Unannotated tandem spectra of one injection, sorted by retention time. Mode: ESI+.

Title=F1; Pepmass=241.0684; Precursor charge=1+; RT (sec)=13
64.9780 | 3
84.9598 | 3
158.9367 | 3
187.8873 | 4
190.9888 | 16
200.9727 | 7
218.9841 | 100

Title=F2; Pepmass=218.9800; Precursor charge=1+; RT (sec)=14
84.0809 | 2
84.9598 | 2
134.9988 | 3
159.0509 | 2
162.9938 | 3
172.9780 | 2
190.9889 | 18
200.9731 | 15
201.9744 | 2
218.9839 | 100

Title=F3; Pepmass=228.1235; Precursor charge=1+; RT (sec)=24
86.0966 | 25
99.0442 | 19
108.0445 | 23
114.0551 | 24
126.0549 | 18
132.0767 | 11
154.0499 | 14
164.1069 | 19
182.1177 | 100
228.1214 | 77

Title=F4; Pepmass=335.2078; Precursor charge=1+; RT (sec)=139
63.3433 | 4
63.4609 | 5
67.7049 | 5
74.8545 | 5
101.6479 | 5
161.3783 | 5
247.5449 | 6
274.1905 | 21
289.2025 | 99
335.2077 | 100

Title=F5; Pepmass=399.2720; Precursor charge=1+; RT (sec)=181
203.9633 | 5
242.1406 | 5
399.2717 | 100

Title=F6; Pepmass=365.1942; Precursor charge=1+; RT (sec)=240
50.9447 | 5
56.9970 | 7
95.1320 | 6
124.0984 | 6
137.0460 | 14
147.1169 | 7
304.0166 | 6
347.1817 | 8
347.2219 | 9
365.1933 | 100

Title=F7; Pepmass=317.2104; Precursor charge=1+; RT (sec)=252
119.0857 | 3
123.1168 | 5
149.0959 | 9
209.1181 | 3
236.2027 | 3
253.1948 | 5
260.0388 | 3
271.2053 | 15
299.1983 | 4
317.2133 | 100

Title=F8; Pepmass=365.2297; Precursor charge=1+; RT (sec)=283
85.0144 | 5
148.0593 | 7
157.0718 | 6
365.2292 | 100

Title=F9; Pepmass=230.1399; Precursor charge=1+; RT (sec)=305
63.8908 | 6
74.9965 | 6
77.9353 | 6
85.0213 | 8
124.0860 | 7
157.1006 | 8
173.1327 | 13
230.1404 | 100

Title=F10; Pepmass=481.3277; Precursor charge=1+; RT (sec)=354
60.0809 | 6
104.1075 | 50
184.0734 | 23
221.0762 | 7
481.3295 | 100

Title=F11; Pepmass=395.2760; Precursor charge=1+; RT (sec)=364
80.9481 | 8
81.0702 | 9
98.0501 | 7
121.1012 | 8
145.0622 | 7
149.1322 | 6
173.1324 | 9
382.9410 | 8
390.1684 | 14
395.2765 | 100

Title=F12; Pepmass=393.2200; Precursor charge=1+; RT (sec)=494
85.0764 | 6
119.8402 | 6
161.9764 | 6
307.1364 | 9
309.1494 | 25
311.1678 | 28
327.1602 | 7
329.1768 | 100
330.1797 | 6
347.1885 | 35

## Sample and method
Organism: Mus musculus
Acquired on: Q Exactive
Method: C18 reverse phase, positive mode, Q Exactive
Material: feces
Latitude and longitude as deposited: 40.10 N, 107.25 W
Social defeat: SHC
Time: day -1
Strain: C57BL/6N
Treatment: vehicle (borate-buffered saline)
Setting: chronic disruption of rhythms
Data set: ONR Primary - Stool
Repository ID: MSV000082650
